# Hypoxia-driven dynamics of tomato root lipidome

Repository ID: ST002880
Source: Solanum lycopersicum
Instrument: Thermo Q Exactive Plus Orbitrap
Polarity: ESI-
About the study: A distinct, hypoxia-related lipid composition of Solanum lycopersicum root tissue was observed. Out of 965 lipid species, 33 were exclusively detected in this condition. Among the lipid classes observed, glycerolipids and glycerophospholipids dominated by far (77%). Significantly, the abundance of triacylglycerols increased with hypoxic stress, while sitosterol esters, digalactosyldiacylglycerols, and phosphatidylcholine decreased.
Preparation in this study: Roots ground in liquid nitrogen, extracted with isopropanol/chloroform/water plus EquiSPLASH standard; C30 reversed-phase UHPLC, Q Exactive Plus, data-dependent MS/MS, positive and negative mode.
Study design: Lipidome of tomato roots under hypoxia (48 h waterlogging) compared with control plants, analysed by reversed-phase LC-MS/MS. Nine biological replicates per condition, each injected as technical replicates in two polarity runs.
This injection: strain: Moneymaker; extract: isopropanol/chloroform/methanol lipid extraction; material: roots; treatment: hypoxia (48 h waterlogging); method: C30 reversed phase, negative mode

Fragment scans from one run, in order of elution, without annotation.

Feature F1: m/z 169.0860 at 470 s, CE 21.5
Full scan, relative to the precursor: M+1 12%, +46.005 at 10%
69.0331:5 71.0488:8 71.0822:4 97.0647:8 123.0802:5 125.0594:13 125.0959:100 169.0863:46

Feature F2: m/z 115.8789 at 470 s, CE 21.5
99.9243:100 115.8822:5

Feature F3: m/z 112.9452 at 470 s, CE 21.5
68.9942:100

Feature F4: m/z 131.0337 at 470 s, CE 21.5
70.0771:19 70.0814:25 85.0642:11 87.0437:21 98.9378:8 99.9242:45 113.9248:100 131.0336:15

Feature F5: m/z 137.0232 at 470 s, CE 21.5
80.9742:16 93.0331:100 93.0443:17 108.0198:23 137.0232:98

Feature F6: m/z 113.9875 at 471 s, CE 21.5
57.0331:3 68.9942:100 69.9976:86 75.9128:3 97.9298:48 113.9877:17

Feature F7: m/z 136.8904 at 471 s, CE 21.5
93.0332:8 93.0443:2 136.8905:100

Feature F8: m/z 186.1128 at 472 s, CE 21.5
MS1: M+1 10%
55.8931:2 82.0391:2 100.9318:2 112.9840:3 115.9184:3 125.0957:69 126.0995:3 142.0946:4 142.8969:8 158.8918:6 169.0847:3 186.1125:100

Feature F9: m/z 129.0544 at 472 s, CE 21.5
59.9623:23 85.0280:73 99.9244:100 129.0546:43

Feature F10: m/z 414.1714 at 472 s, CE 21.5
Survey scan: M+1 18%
99.9244:84 115.9190:35 144.9222:54 157.9813:20 241.8947:14 369.1743:100 391.2790:16

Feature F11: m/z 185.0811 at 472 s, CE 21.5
52.0549:7 69.9421:80 99.9246:8 116.9266:7 123.0801:15 125.0959:28 139.8878:11 140.8991:36 141.0908:100 156.8938:63 185.0814:71

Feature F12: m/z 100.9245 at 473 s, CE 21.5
83.9292:1 100.9246:100

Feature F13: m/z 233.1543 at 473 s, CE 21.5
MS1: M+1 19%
83.0485:2 159.0647:1 233.1541:100

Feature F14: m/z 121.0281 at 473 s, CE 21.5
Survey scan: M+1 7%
94.0286:5 113.1024:2 121.0281:100

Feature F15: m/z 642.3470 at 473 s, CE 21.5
83.0240:4 89.0766:4 100.9320:17 115.9192:41 116.9270:4 158.9744:100 159.0651:5 179.1239:4 187.0962:5 388.0694:4 403.1956:6 404.2023:7 441.0162:4 471.3298:5 472.3362:11 486.3530:5 500.3673:13 526.2940:5 572.1680:4 642.3469:4

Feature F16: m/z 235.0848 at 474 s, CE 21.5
71.0434:100 87.9230:21 90.9320:50 103.9188:64 106.9275:21 145.0157:81 146.9580:40 173.0112:31 178.0408:25 199.8502:25 206.9275:22 206.9482:23

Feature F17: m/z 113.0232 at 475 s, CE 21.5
68.9942:100

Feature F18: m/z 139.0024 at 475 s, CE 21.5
58.0563:31 96.9584:45 107.9445:33 111.0074:77 139.0029:100

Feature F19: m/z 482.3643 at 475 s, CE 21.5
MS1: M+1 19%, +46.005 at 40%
68.9701:9 115.0283:7 181.2091:8 264.1966:100

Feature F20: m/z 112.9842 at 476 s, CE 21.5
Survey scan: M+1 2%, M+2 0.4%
68.9942:100 112.9842:11

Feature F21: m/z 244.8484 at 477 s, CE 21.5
99.9244:19 133.9412:5 180.9882:11 200.8582:100

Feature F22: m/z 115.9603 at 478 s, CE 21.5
99.9243:100 115.9631:5

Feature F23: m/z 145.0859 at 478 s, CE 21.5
99.9243:7 100.9321:65 101.0594:3 101.9323:9 115.9193:100 116.9193:11 116.9274:5

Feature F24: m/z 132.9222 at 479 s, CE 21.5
100.9322:9 115.9193:100 116.9193:4 132.9221:18

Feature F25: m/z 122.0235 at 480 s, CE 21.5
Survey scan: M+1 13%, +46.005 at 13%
94.0284:33 95.0126:9 122.0234:100

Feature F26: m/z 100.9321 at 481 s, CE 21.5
99.9243:31 100.9246:32 100.9321:100 100.9648:1

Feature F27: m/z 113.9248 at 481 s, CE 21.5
68.9942:22 69.9976:21 70.0282:1 80.0273:1 86.9088:1 97.9298:13 101.0493:1 113.9249:100

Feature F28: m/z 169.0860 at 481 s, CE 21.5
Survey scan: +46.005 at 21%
71.0487:9 97.0644:7 119.0208:4 123.0798:4 125.0594:11 125.0958:100 126.0991:5 134.8936:5 161.0839:4 169.0858:41

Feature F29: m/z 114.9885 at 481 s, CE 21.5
68.9943:10 97.9300:11 99.9243:100

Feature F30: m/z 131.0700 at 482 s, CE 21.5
65.0283:4 84.9198:4 85.0643:9 87.0438:21 99.9243:57 113.9249:100 120.0697:4 131.0699:24

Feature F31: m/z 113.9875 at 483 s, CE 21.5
68.9942:100 69.9976:96 97.9298:49 113.9877:24

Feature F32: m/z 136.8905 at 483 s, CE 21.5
76.0375:2 93.0331:12 136.8905:100

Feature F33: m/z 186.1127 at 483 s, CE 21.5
61.0341:2 125.0958:55 130.8894:2 133.9118:2 142.8974:4 158.8918:11 186.1126:100

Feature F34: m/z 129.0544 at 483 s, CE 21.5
70.0789:100 84.9838:12 85.0278:25 99.9242:31 100.0091:9 129.0540:15

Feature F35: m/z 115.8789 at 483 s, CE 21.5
99.9243:100

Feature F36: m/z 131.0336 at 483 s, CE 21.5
85.0642:7 87.0437:26 87.9939:5 99.9243:47 113.0231:7 113.9249:100 121.8551:6 131.0337:19

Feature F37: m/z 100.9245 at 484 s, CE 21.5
99.9243:33 100.8977:1 100.9246:34 100.9321:100 100.9627:1

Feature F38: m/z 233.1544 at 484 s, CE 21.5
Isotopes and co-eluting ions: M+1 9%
67.0930:1 69.0143:1 83.0487:1 159.0649:1 233.1541:100

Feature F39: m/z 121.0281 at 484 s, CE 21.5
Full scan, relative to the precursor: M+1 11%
64.9881:2 94.0286:4 121.0282:100

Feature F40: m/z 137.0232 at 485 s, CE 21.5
69.9400:93 69.9443:55 84.9548:12 93.0331:84 137.0233:100
